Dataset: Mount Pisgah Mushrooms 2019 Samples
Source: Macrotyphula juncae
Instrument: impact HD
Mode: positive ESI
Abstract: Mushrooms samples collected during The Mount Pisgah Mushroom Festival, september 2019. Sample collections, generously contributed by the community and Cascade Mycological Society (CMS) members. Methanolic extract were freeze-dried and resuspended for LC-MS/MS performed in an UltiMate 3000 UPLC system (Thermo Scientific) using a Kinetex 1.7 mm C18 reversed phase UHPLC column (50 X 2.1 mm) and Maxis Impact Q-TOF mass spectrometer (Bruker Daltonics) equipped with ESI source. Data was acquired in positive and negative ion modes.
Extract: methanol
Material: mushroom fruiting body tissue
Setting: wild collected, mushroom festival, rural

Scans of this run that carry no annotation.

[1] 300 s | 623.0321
Mass	int
393.9640	14
413.9704	12
415.9677	11
455.9843	14
475.9897	17
477.9860	28
540.0049	76
541.0048	12
558.0151	28
623.0317	100

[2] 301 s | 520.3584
Mass	int
417.2913	18
418.2947	5
433.2868	100
434.2902	27
435.2936	4
520.3574	20

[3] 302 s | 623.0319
Mass	int
331.9446	9
393.9642	17
413.9718	10
415.9669	11
455.9829	14
475.9898	16
477.9856	28
540.0038	80
558.0157	22
623.0320	100

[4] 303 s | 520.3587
Mass	int
152.0409	12
153.0473	8
269.0347	9
287.0480	8
337.2662	8
417.2922	13
433.2864	100
434.2927	34
435.2971	6
520.3583	19

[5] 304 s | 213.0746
Mass	int
115.0292	34
127.0305	10
128.0385	44
139.0317	11
141.0471	18
152.0399	100
153.0470	42
155.0380	12
165.0492	30
167.0638	11

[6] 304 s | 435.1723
Mass	int
95.0581	4
98.9571	6
154.9893	7
337.2639	7
373.1334	6
433.1563	100
435.1716	76

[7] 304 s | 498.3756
Mass	int
144.0797	4
236.1343	100
237.1374	12
480.3643	13
481.3689	4
498.3756	63

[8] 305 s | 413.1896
Mass	int
165.0495	61
178.0581	99
179.0656	100
191.0665	75
193.0822	67
202.0611	64
203.0683	79
205.0842	50
215.0697	60
221.0796	50

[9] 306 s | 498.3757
Mass	int
144.0797	5
236.1344	100
237.1376	12
480.3646	14
481.3669	5
498.3752	71

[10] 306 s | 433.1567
Mass	int
203.0670	3
245.0627	5
371.1174	7
373.1319	4
431.1403	100
433.1557	84

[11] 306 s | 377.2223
Mass	int
115.0268	1
128.0394	1
147.0574	1
313.1657	20
314.1697	2
315.1877	1
345.1944	9
346.1976	2
347.2178	1
377.2224	100

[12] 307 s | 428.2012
Mass	int
178.0578	47
189.0508	51
190.0583	69
191.0669	73
202.0603	73
203.0681	100
204.0741	51
215.0693	68
219.0639	44
371.1169	62

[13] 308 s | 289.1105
Mass	int
188.0433	23
189.0509	60
202.0605	100
203.0672	52
215.0687	86
216.0754	41
226.0626	34
227.0678	27
228.0769	21
287.0951	27

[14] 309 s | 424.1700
Mass	int
91.0262	28
115.0290	33
116.0358	23
144.0349	26
202.0597	95
203.0670	70
215.0694	100
216.0758	42
217.0844	24
226.0619	28

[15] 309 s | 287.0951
Mass	int
189.0513	39
202.0606	100
203.0661	32
213.0535	55
215.0683	46
216.0751	23
226.0621	82
227.0694	83
228.0767	70
239.0705	44

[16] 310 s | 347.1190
Mass	int
91.0267	55
115.0293	100
191.0654	27
202.0584	73
203.0676	41
215.0688	73
227.0686	26
229.0832	33
239.0693	31
345.1919	29

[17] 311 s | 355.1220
Mass	int
91.0273	24
115.0294	44
202.0615	61
215.0691	38
228.0774	27
229.0850	23
239.0708	45
240.0780	30
241.0854	24
355.1200	100

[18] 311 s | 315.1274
Mass	int
202.0603	100
203.0671	41
215.0689	63
216.0757	26
227.0698	27
228.0771	35
229.0851	44
239.0703	25
241.0868	25
242.0932	21

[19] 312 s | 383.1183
Mass	int
115.0292	9
128.0375	9
142.0556	7
152.0406	33
153.0470	27
154.0562	7
165.0499	9
373.1063	11
374.1074	8
383.1184	100

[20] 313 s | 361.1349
Mass	int
103.0280	35
128.0381	22
131.0256	98
141.0477	11
152.0408	100
153.0480	68
154.0529	10
165.0499	33
166.0566	17
359.1168	10

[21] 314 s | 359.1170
Mass	int
103.0276	18
128.0396	18
131.0260	39
152.0405	25
153.0480	14
165.0487	16
169.0446	10
202.0591	9
357.1028	16
359.1169	100

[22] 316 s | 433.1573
Mass	int
431.1398	100
433.1540	26

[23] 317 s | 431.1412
Mass	int
128.0385	4
189.0502	3
190.0592	2
191.0687	2
202.0620	3
203.0661	3
215.0683	4
227.0681	2
429.1252	37
431.1409	100

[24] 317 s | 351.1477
Mass	int
165.0478	62
178.0583	47
189.0512	96
190.0589	67
191.0662	76
202.0611	74
203.0675	100
215.0692	74
217.0842	50
233.0815	50

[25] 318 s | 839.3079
Mass	int
429.1251	100
430.1285	56
431.1396	74
432.1437	17
433.1519	4

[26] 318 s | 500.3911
Mass	int
144.0797	3
236.1343	100
237.1375	12
482.3796	10
483.3830	3
500.3906	42

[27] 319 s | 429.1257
Mass	int
128.0377	9
189.0518	9
202.0601	13
203.0681	9
215.0681	11
216.0732	5
227.0693	5
239.0714	8
427.1083	9
429.1252	100

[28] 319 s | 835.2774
Mass	int
427.1099	24
428.1127	8
429.1252	100
430.1288	26
431.1366	7

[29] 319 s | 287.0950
Mass	int
189.0513	62
202.0603	100
203.0667	36
215.0683	50
226.0620	76
227.0690	92
228.0771	76
229.0839	34
239.0706	32
256.0741	76

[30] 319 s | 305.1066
Mass	int
165.0490	53
178.0588	47
179.0650	41
189.0523	55
202.0598	78
203.0681	56
204.0745	52
215.0704	100
227.0692	39
228.0789	51

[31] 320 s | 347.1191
Mass	int
189.0518	45
202.0603	84
203.0664	49
215.0690	49
226.0620	38
227.0697	94
228.0771	100
229.0847	50
239.0702	46
257.0815	29

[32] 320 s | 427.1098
Mass	int
115.0291	32
145.0431	26
202.0605	53
203.0665	31
215.0676	53
226.0628	27
227.0700	43
228.0762	30
239.0710	51
427.1108	100

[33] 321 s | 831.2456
Mass	int
369.1037	3
427.1087	100
428.1118	23
429.1256	43
430.1315	12
431.1438	6
437.2822	8
438.2857	8

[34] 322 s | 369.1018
Mass	int
91.0273	36
115.0306	34
202.0614	75
203.0666	34
215.0686	78
216.0723	21
226.0625	29
239.0708	26
296.3182	26
369.1005	100

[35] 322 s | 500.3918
Mass	int
144.0797	5
236.1342	100
237.1376	12
337.1962	3
482.3802	17
483.3854	6
500.3910	93

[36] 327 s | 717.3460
Mass	int
142.9156	42
517.4342	8
518.4412	3
519.4416	4
619.3770	61
620.3789	28
621.3804	8
637.3876	100
638.3909	45
639.3885	9

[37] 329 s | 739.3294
Mass	int
142.9169	8
164.9012	5
599.5052	7
619.3769	100
620.3775	37
621.3766	18
622.3825	5
637.3835	4
639.3904	5
739.3260	18

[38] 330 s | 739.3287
Mass	int
142.9157	8
164.9001	7
599.4993	9
600.5080	5
619.3782	100
620.3810	46
621.3806	15
637.3821	4
639.3953	5
739.3268	18

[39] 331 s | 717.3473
Mass	int
142.9161	43
517.4348	8
518.4376	6
535.4460	5
619.3774	68
620.3782	20
637.3877	100
638.3926	41
639.3914	6
640.3918	5

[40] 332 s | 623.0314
Mass	int
331.9448	11
393.9634	24
413.9720	14
415.9656	12
455.9820	18
475.9890	19
477.9854	33
540.0036	79
558.0150	28
623.0317	100

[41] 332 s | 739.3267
Mass	int
142.9165	9
164.8994	6
599.5034	19
600.5117	8
601.5041	3
619.3773	100
620.3809	44
621.3763	16
639.3972	4
739.3300	14

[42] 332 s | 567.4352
Mass	int
565.4222	100
567.4327	19

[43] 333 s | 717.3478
Mass	int
142.9159	49
385.0981	4
518.4440	4
519.4338	6
619.3769	59
620.3823	30
621.3771	5
637.3907	100
638.3911	50
639.3972	22

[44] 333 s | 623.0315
Mass	int
331.9453	8
393.9645	16
413.9715	11
455.9837	14
475.9897	14
477.9847	29
540.0043	86
541.0099	8
558.0142	25
623.0322	100

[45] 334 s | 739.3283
Mass	int
142.9158	10
164.9006	3
263.2250	4
599.5037	22
600.4988	8
619.3769	100
620.3840	46
621.3743	11
639.3969	7
739.3246	16

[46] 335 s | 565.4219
Mass	int
109.0786	1
134.9819	1
136.0617	1
164.0586	2
191.0853	1
204.0921	1
248.1252	1
277.1654	1
310.3016	1
565.4211	100

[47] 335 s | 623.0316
Mass	int
393.9645	16
413.9717	11
415.9668	12
455.9830	14
475.9912	17
477.9872	30
540.0048	75
541.0068	12
558.0168	30
623.0325	100

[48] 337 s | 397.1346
Mass	int
91.0268	6
115.0292	8
202.0589	21
203.0702	11
204.0687	6
215.0697	7
226.0607	6
240.0770	8
241.0844	6
397.1333	100

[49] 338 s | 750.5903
Mass	int
236.1342	9
337.1660	4
456.3596	5
474.3764	35
475.3791	8
494.3468	4
512.3520	4
734.6002	37
735.5988	19
750.5908	100

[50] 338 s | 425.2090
Mass	int
184.9584	3
207.0478	7
281.1250	23
309.1181	6
327.1313	5
349.1636	4
365.1842	38
366.1883	7
369.1474	3
425.2086	100

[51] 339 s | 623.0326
Mass	int
393.9622	12
413.9705	10
415.9657	11
455.9816	14
475.9893	16
477.9863	27
540.0045	75
541.0064	9
558.0156	22
623.0321	100

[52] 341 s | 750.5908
Mass	int
236.1343	10
397.1353	10
456.3658	5
474.3753	38
475.3783	9
512.3555	14
513.3639	3
734.5928	29
735.5993	16
750.5899	100

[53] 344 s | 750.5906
Mass	int
236.1359	10
474.3748	27
475.3812	7
491.3700	6
512.3558	10
531.3986	9
613.4820	5
734.5927	20
735.5995	11
750.5913	100

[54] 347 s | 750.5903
Mass	int
236.1341	8
474.3749	32
475.3845	8
491.3687	15
492.3723	6
512.3531	9
531.4051	7
613.4780	5
734.5959	19
750.5903	100

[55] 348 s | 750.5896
Mass	int
236.1331	9
474.3730	32
475.3799	7
491.3711	12
512.3554	9
531.4064	5
613.4801	4
734.5972	16
735.6036	7
750.5909	100

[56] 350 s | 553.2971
Mass	int
197.0599	17
251.1102	29
265.1274	35
311.1371	75
379.2017	73
380.2035	16
425.2100	16
493.2756	22
494.2756	9
553.2969	100

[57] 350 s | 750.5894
Mass	int
236.1349	9
456.3626	6
474.3718	23
475.3767	12
491.3700	8
492.3704	4
512.3579	10
734.5947	18
735.6014	4
750.5897	100

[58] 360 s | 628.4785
Mass	int
144.0783	5
236.1341	19
325.2019	14
372.2318	6
390.2425	26
391.2480	6
456.3675	4
474.3747	44
475.3771	13
628.4774	100

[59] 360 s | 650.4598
Mass	int
307.1388	4
547.3954	6
563.3895	100
564.3940	35
565.4008	7
576.4187	8
591.3868	5
650.4612	23

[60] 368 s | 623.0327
Mass	int
331.9448	11
393.9638	17
413.9705	9
415.9666	13
455.9831	14
475.9915	20
477.9849	31
540.0045	86
558.0141	26
623.0309	100

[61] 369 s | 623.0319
Mass	int
331.9445	11
393.9637	21
413.9719	12
415.9653	16
455.9827	17
475.9909	18
477.9855	35
540.0045	86
558.0159	23
623.0320	100

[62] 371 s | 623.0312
Mass	int
331.9455	10
393.9636	19
413.9719	10
415.9686	9
455.9809	14
475.9935	14
477.9843	31
540.0042	82
558.0153	27
623.0322	100

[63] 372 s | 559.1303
Mass	int
125.0337	2
176.0499	3
195.0729	2
263.1113	2
358.0558	3
557.4189	4
559.1277	100

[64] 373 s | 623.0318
Mass	int
331.9456	13
393.9635	20
413.9713	14
415.9661	15
455.9826	16
475.9902	20
477.9857	34
540.0038	93
558.0139	32
623.0306	100

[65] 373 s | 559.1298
Mass	int
223.0478	8
225.0277	3
225.0459	3
299.0479	2
301.0423	3
301.2016	11
355.0591	5
356.0625	3
357.0596	7
559.1292	100

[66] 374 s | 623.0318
Mass	int
393.9641	20
413.9707	11
415.9666	15
455.9831	18
475.9885	21
477.9872	37
540.0039	88
541.0058	9
558.0153	31
623.0316	100

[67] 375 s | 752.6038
Mass	int
236.1338	19
474.3773	50
475.3778	15
599.5007	14
635.4650	26
734.5925	37
735.5983	15
736.6109	15
750.5909	100
752.6057	98

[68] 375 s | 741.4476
Mass	int
109.0777	5
142.9254	6
263.2216	6
306.2722	6
461.2017	42
462.2051	9
599.5024	58
600.5031	22
601.5126	6
741.4476	100

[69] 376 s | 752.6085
Mass	int
474.3748	66
475.3785	20
599.5016	28
635.4680	20
653.4727	13
733.4407	17
734.5933	34
735.5958	14
750.5921	100
752.6072	98

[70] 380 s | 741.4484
Mass	int
124.9124	3
142.9237	4
461.1977	38
462.2018	12
463.2008	3
599.5016	29
600.5052	15
619.3761	6
640.4907	3
741.4440	100

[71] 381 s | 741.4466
Mass	int
142.9244	6
381.2882	14
382.2886	4
461.1988	33
462.2076	8
599.5043	29
600.5077	7
619.3751	4
738.6164	5
741.4457	100

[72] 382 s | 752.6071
Mass	int
236.1352	11
456.3641	8
474.3765	40
514.3792	10
599.5040	27
734.6002	29
735.5959	19
736.6055	12
750.5928	23
752.6076	100

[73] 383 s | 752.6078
Mass	int
474.3769	38
475.3775	15
514.3691	12
599.5028	24
734.5955	32
735.5987	11
736.6099	12
749.5442	12
750.5880	23
752.6055	100

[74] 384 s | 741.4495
Mass	int
81.0457	3
124.9126	5
142.9252	6
461.1995	41
462.2053	8
599.5038	16
600.5027	8
619.3704	4
738.6232	4
741.4480	100

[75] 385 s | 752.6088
Mass	int
236.1353	18
456.3645	8
474.3752	29
599.4998	27
734.6012	27
735.5970	15
736.6111	11
749.5455	14
750.5903	17
752.6055	100

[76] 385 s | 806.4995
Mass	int
207.9810	100
208.9818	4
599.5024	15
600.5023	6
621.4834	12
622.4935	5
720.4634	4
763.4258	15
764.4297	4
806.4952	19

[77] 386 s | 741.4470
Mass	int
124.9122	5
142.9261	5
461.1986	42
462.2044	9
463.2059	4
599.5057	15
600.5079	5
619.3956	4
738.6111	3
741.4484	100

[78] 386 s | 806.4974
Mass	int
109.9951	5
120.9419	3
184.0538	4
207.9816	100
599.5055	13
600.5074	6
621.4957	5
719.4757	5
763.4333	10
806.4929	12

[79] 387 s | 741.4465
Mass	int
95.0574	4
124.9133	6
142.9250	5
461.1984	56
462.2072	13
599.5017	20
600.4982	6
601.5129	5
738.6141	4
741.4455	100

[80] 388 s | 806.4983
Mass	int
120.9408	10
207.9814	100
208.9808	6
599.5013	15
600.5020	4
621.4858	12
719.4636	6
763.4274	17
764.4307	6
806.5027	15

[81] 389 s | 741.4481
Mass	int
124.9130	10
142.9264	7
263.2235	3
337.2616	4
461.2003	44
462.2018	7
599.5026	12
600.5065	7
738.6134	5
741.4460	100

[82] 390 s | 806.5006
Mass	int
207.9818	100
208.9874	6
599.4974	24
600.5062	8
621.4850	16
622.4929	9
719.4602	6
763.4271	15
764.4288	9
806.5019	17

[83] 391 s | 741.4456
Mass	int
124.9142	7
142.9255	2
263.2231	4
461.2004	36
462.2043	14
599.5001	11
600.5139	3
601.5137	4
738.6192	3
741.4472	100

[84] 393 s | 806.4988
Mass	int
207.9814	100
473.3502	4
599.5015	13
600.5090	18
621.4848	16
622.4789	4
637.3890	10
763.4365	14
764.4227	5
806.4954	17

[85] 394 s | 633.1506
Mass	int
142.9157	5
192.9867	2
223.0504	4
284.9955	2
286.0013	3
299.0466	2
357.0663	3
631.4602	2
633.1492	100

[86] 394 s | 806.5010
Mass	int
184.0520	5
207.9809	100
263.2225	5
599.5030	12
600.5084	5
621.4852	8
622.4892	8
719.4678	8
763.4217	10
806.5044	11

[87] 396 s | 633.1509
Mass	int
319.1674	5
631.4378	6
631.5234	7
633.1528	100

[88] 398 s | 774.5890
Mass	int
184.0538	14
493.1829	7
600.5043	7
687.5202	100
688.5187	38
689.5101	6
701.5536	7
715.5212	10
771.4210	7
774.5874	62

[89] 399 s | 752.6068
Mass	int
236.1354	8
456.3660	8
474.3756	33
475.3795	12
496.3600	7
514.3706	8
599.5043	14
734.5969	31
735.5976	16
752.6060	100

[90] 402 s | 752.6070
Mass	int
236.1328	14
456.3650	5
474.3751	39
475.3811	13
496.3580	9
514.3697	9
599.4997	11
734.5934	26
735.6033	17
752.6044	100

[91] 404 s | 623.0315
Mass	int
331.9423	9
393.9647	20
413.9718	13
415.9658	13
455.9831	17
475.9886	19
477.9850	35
540.0045	86
558.0146	26
623.0317	100

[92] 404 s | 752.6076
Mass	int
236.1349	16
456.3654	6
474.3757	41
475.3798	10
496.3598	8
514.3690	7
599.5038	15
734.5983	28
735.6009	15
752.6053	100

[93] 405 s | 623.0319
Mass	int
331.9446	12
393.9615	20
413.9692	14
415.9657	17
455.9837	17
475.9896	20
477.9847	36
540.0038	96
558.0139	36
623.0311	100

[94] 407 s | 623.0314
Mass	int
393.9634	20
413.9718	11
415.9657	10
455.9819	16
475.9911	20
477.9861	38
540.0036	87
541.0031	11
558.0146	23
623.0320	100

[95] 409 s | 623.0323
Mass	int
393.9643	16
413.9700	8
415.9678	9
455.9829	12
475.9879	17
477.9858	32
540.0031	77
541.0042	11
558.0126	25
623.0321	100

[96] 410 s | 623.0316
Mass	int
393.9649	23
413.9709	12
415.9660	15
455.9832	19
475.9892	18
477.9849	38
540.0047	88
541.0076	10
558.0142	30
623.0324	100

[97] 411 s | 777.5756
Mass	int
184.0527	12
502.4109	10
589.4838	14
687.5150	23
688.5306	10
762.6288	78
763.6399	15
764.6342	12
775.5775	14
777.5745	100

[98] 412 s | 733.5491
Mass	int
184.0532	27
236.1359	22
456.3638	17
474.3742	46
475.3797	19
494.3408	16
597.4891	23
619.4734	20
637.4835	20
733.5505	100

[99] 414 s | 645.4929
Mass	int
118.0632	9
175.0384	6
269.1221	7
406.7372	5
643.5282	12
645.4930	100

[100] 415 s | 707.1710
Mass	int
176.0449	2
284.9961	1
355.0617	2
361.0162	1
467.3682	2
495.2745	1
507.3969	2
613.4796	2
705.5056	2
707.1696	100

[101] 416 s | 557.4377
Mass	int
139.0889	4
184.8687	5
284.7989	4
557.4384	100

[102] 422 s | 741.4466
Mass	int
163.9872	33
461.1990	38
575.5027	19
597.4862	19
601.5176	15
695.4630	10
696.4720	10
738.5101	15
739.5113	12
741.4474	100

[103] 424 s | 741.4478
Mass	int
120.9398	10
163.9872	31
461.2003	33
462.2043	11
575.5042	14
597.4913	18
598.4885	9
601.5175	26
738.5021	15
741.4463	100

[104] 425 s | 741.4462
Mass	int
120.9408	15
163.9879	31
461.1995	54
597.4891	23
599.5073	16
601.5208	31
602.5189	13
695.4665	13
738.5032	21
741.4493	100

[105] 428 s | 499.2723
Mass	int
80.9200	6
176.0462	5
184.8681	6
184.9635	8
236.1328	14
284.7984	5
497.2737	7
497.3788	6
499.2690	100

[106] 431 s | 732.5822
Mass	int
236.1331	18
456.3691	12
474.3763	43
475.3789	9
494.3458	18
597.4844	10
619.4736	8
635.4644	35
636.4650	17
732.5802	100

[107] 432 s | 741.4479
Mass	int
163.9883	36
461.1999	47
462.1974	14
597.4813	24
599.5067	13
601.5176	32
602.5195	14
695.4644	13
739.5156	16
741.4479	100

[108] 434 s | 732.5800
Mass	int
236.1327	14
456.3633	11
472.3593	9
474.3756	44
475.3784	14
476.3376	7
494.3436	19
635.4678	33
636.4689	10
732.5790	100

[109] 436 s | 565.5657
Mass	int
281.2832	21
282.2673	98
283.2693	25
299.2934	22
300.2970	8
309.3148	19
310.3006	100
311.3039	26
327.3279	26
328.3314	9

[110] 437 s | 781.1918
Mass	int
184.0520	3
355.0594	3
356.0605	4
387.0722	3
502.4061	5
599.5044	5
762.6257	13
763.6265	5
778.6213	8
781.1904	100

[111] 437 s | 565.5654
Mass	int
281.2816	19
282.2673	91
283.2706	17
299.2944	31
309.3161	23
310.3003	100
311.3060	25
327.3267	25
328.3303	11
565.5663	11

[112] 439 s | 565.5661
Mass	int
281.2831	19
282.2667	100
283.2708	21
299.2947	25
309.3157	19
310.3015	80
311.3027	22
327.3260	19
328.3283	6
565.5654	7

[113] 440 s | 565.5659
Mass	int
281.2830	17
282.2675	95
283.2712	20
299.2944	23
300.2952	6
309.3160	17
310.3000	100
311.3018	21
327.3282	22
565.5630	9

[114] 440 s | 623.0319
Mass	int
393.9660	12
413.9697	9
415.9674	10
455.9806	14
475.9878	11
477.9845	31
540.0034	86
541.0052	10
558.0139	30
623.0313	100

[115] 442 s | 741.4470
Mass	int
120.9426	9
142.9252	13
163.9861	20
461.2021	34
462.2014	14
597.4906	10
601.5193	17
738.5055	15
739.5186	10
741.4471	100

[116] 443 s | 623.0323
Mass	int
331.9451	9
393.9636	18
413.9707	11
455.9825	14
475.9920	20
477.9848	27
540.0051	77
541.0066	9
558.0150	26
623.0306	100

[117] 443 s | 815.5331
Mass	int
109.0756	2
535.2823	15
536.2914	4
537.2994	2
587.5468	3
588.5560	2
599.4965	2
639.4958	6
813.5963	2
815.5303	100

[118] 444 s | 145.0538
Mass	int
62.8976	18
64.8968	8
119.0232	5
121.9406	9
128.0254	100
129.0242	20
131.9381	9
145.0541	22
